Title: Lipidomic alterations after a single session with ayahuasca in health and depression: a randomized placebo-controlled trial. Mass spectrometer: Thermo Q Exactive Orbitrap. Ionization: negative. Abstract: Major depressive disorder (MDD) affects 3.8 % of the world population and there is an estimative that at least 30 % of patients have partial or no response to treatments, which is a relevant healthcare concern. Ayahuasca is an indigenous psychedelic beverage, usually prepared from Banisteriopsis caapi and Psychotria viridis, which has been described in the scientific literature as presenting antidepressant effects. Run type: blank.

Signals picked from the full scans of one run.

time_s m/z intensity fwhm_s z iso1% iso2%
561 644.3560 1.2e5 7 - - -
561 378.9848 1.2e5 10 - - -
561 141.0111 2.9e5 7 - - -
561 787.5971 2.1e5 28 - - -
561 492.2467 1.1e5 7 - - -
562 357.1921 2.1e5 21 - - -
562 291.0077 1.8e5 25 - - -
562 283.1915 1.7e5 17 - - -
562 597.3494 1.7e5 15 - - -
562 389.1820 1.3e5 3 - - -
562 314.9156 1.2e5 10 - - -
562 460.3305 9.8e4 5 - - -
563 300.0805 2.9e5 11 - - -
563 866.5830 2.7e5 19 - - -
563 141.0226 2.6e5 14 - - -
563 285.2074 1.7e5 40 - - -
563 461.2402 1.5e5 6 - - -
563 156.0050 1.2e5 5 - - -
563 509.3161 1.1e5 11 - - -
564 892.6074 3.1e5 35 - - -
564 390.9140 2.7e5 4 - - -
564 116.9287 1.2e5 4 - - -
564 112.0016 1.2e5 19 - - -
564 345.2286 9.5e4 7 - - -
564 643.3556 1.7e5 29 - - -
564 379.2522 1.5e5 9 - - -
564 187.1340 1.4e5 12 - - -
564 194.9281 1.4e5 36 - - -
564 669.2564 9.7e4 15 - - -
565 465.0357 1.8e5 12 - - -
565 479.3743 1.5e5 9 - - -
565 412.9509 1.4e5 11 - - -
565 526.3323 1.4e5 12 - - -
565 693.3017 1.3e5 9 - - -
565 317.1968 1.2e5 12 - - -
565 478.9859 1.1e5 10 - - -
566 871.6269 3.9e5 35 - - -
566 269.1762 1.6e5 7 - - -
566 245.9971 1.5e5 11 - - -
566 684.5972 1.5e5 9 - - -
566 183.0047 1.3e5 7 - - -
566 243.1238 2.3e5 40 - - -
566 545.2827 1.3e5 10 - - -
567 473.3845 2.6e5 5 - - -
567 300.2627 1.6e5 25 - - -
567 445.2436 1.5e5 28 - - -
567 229.1079 1.3e5 13 - - -
568 201.0769 1.5e5 53 - - -
568 331.1765 1.2e5 13 - - -
568 359.2080 1.1e5 3 - - -
568 245.1031 1.1e5 8 - - -
568 137.0246 1.1e5 5 - - -
568 345.1921 7.6e4 5 - - -
569 280.9742 1.2e5 8 - - -
569 748.3320 1.0e5 8 - - -
569 149.0095 1.4e5 10 - - -
569 325.2386 1.2e5 12 - - -
569 633.3260 1.0e5 6 - - -
569 512.3312 9.2e4 7 - - -
570 141.0114 2.6e5 25 - - -
570 141.0229 2.4e5 5 - - -
570 203.9907 2.2e5 50 - - -
570 403.1971 1.3e5 4 - - -
570 389.1819 1.3e5 9 - - -
570 241.1809 1.1e5 14 - - -
570 393.1710 1.1e5 6 - - -
570 358.9460 1.1e5 5 - - -
570 482.2981 1.1e5 4 - - -
570 357.2282 1.0e5 7 - - -
571 433.3168 1.6e5 6 - - -
571 369.3012 1.3e5 14 - - -
571 301.1658 1.2e5 14 - - -
571 298.2470 1.0e5 22 - - -
571 346.8786 1.7e5 4 - - -
571 155.1078 1.3e5 36 - - -
571 490.8731 1.1e5 7 - - -
571 486.3095 8.9e4 4 - - -
572 665.5834 1.5e5 9 - - -
572 173.1183 1.4e5 42 - - -
572 178.0955 1.3e5 38 - - -
572 122.0329 1.3e5 14 - - -
572 173.0819 1.2e5 23 - - -
573 217.0139 3.3e5 12 - - -
573 854.5927 2.6e5 12 - - -
573 203.0298 2.2e5 36 - - -
573 778.5884 1.7e5 12 - - -
573 229.1080 1.5e5 30 - - -
573 378.0588 1.4e5 44 - - -
573 743.2949 1.4e5 6 - - -
573 487.2903 1.3e5 9 - - -
573 579.5355 1.2e5 9 - - -
573 387.3298 1.1e5 7 - - -
573 693.3014 1.1e5 4 - - -
574 545.0156 1.4e5 16 - - -
574 178.1239 1.1e5 7 - - -
574 234.9757 1.1e5 12 - - -
574 216.9166 1.6e5 13 - - -
574 213.0155 1.2e5 22 - - -
574 371.1708 1.2e5 5 - - -
574 169.0169 1.1e5 7 - - -
575 264.9464 1.5e5 33 - - -
575 377.0041 1.3e5 19 - - -
575 270.2523 1.2e5 16 - - -
575 802.2653 1.2e5 12 - - -
575 327.1449 1.0e5 6 - - -
576 526.3308 1.1e5 5 - - -
576 391.3057 8.8e4 8 - - -
576 294.1797 8.7e4 5 - - -
577 217.0875 1.7e5 33 - - -
577 255.1238 1.2e5 11 - - -
577 226.1449 9.4e4 12 - - -
577 141.0221 2.4e5 23 - - -
577 162.0196 1.3e5 14 - - -
577 276.9430 9.9e4 18 - - -
578 219.9991 1.4e5 8 - - -
578 141.0921 1.2e5 28 - - -
578 465.0417 1.1e5 11 - - -
578 407.2656 1.1e5 7 - - -
578 275.1501 8.8e4 6 - - -
579 343.1762 1.5e5 15 - - -
579 285.2708 1.4e5 12 - - -
579 588.3065 1.3e5 5 - - -
579 461.2398 1.3e5 14 - - -
579 421.2913 1.1e5 7 - - -
579 358.9463 1.1e5 15 - - -
579 134.8651 1.0e5 9 - - -
579 677.2896 9.9e4 7 - - -
579 403.1968 1.1e5 7 - - -
579 558.3022 1.1e5 6 - - -
579 171.0200 9.0e4 14 - - -
580 378.9850 1.6e5 36 - - -
580 293.8912 1.3e5 12 - - -
580 681.3020 1.2e5 4 - - -
580 413.2197 1.1e5 3 - - -
580 209.9341 1.0e5 7 - - -
580 189.9796 9.4e4 5 - - -
581 539.3251 2.5e5 9 - - -
581 127.0401 1.5e5 24 - - -
581 387.3302 1.3e5 4 - - -
581 313.2387 1.2e5 9 - - -
581 473.2814 1.1e5 12 - - -
581 614.9846 8.7e4 8 - - -
582 412.9505 1.1e5 14 - - -
582 209.0672 1.1e5 18 - - -
582 509.3590 4.0e5 7 - - -
582 853.5896 1.1e5 4 - - -
582 149.0094 1.1e5 15 - - -
582 315.1812 1.0e5 17 - - -
582 169.0170 8.6e4 7 - - -
583 363.0428 1.1e5 18 - - -
583 116.9286 8.7e4 12 - - -
583 403.2340 8.6e4 7 - - -
583 353.9289 8.4e4 7 - - -
584 144.1110 2.3e5 15 - - -
584 151.0400 2.2e5 60 - - -
584 245.1030 1.3e5 14 - - -
584 271.2281 1.3e5 29 - - -
584 341.1963 1.2e5 22 - - -
584 459.2607 1.0e5 13 - - -
584 317.1969 8.7e4 9 - - -
585 217.0140 3.8e5 24 - - -
585 428.9153 1.6e5 30 - - -
585 241.1445 1.4e5 21 - - -
585 154.9984 8.1e4 7 - - -
585 550.5289 2.0e5 30 - - -
585 209.0043 1.1e5 11 - - -
585 269.0132 9.2e4 8 - - -
586 259.1188 1.3e5 7 - - -
586 127.0765 1.0e5 14 - - -
586 399.2389 9.7e4 6 - - -
586 213.1135 9.3e4 7 - - -
586 227.0925 8.9e4 5 - - -
586 142.0121 8.3e4 6 - - -
586 199.0528 6.9e4 5 - - -
587 234.1580 1.7e5 46 - - -
587 217.0172 1.3e5 8 - - -
587 361.1868 1.1e5 12 - - -
587 346.8787 9.4e4 12 - - -
587 375.2934 9.2e4 11 - - -
587 419.2291 1.3e5 9 - - -
587 433.2084 1.1e5 4 - - -
587 225.1494 8.6e4 7 - - -
588 313.9310 3.0e5 61 - - -
588 131.0713 1.0e5 5 - - -
588 531.2831 9.9e4 4 - - -
589 301.9806 1.3e5 7 - - -
589 545.0149 1.2e5 11 - - -
589 734.5534 1.1e5 15 - - -
590 209.9342 1.3e5 5 - - -
590 141.0110 2.6e5 9 - - -
590 217.0897 1.5e5 9 - - -
590 673.3481 1.5e5 13 - - -
590 169.0169 1.4e5 4 - - -
590 693.2470 1.3e5 4 - - -
590 684.5975 1.3e5 16 - - -
590 301.0108 1.3e5 35 - - -
590 225.1133 1.3e5 29 - - -
590 213.0155 1.1e5 13 - - -
590 343.1762 1.0e5 16 - - -
591 200.1738 1.6e5 50 - - -
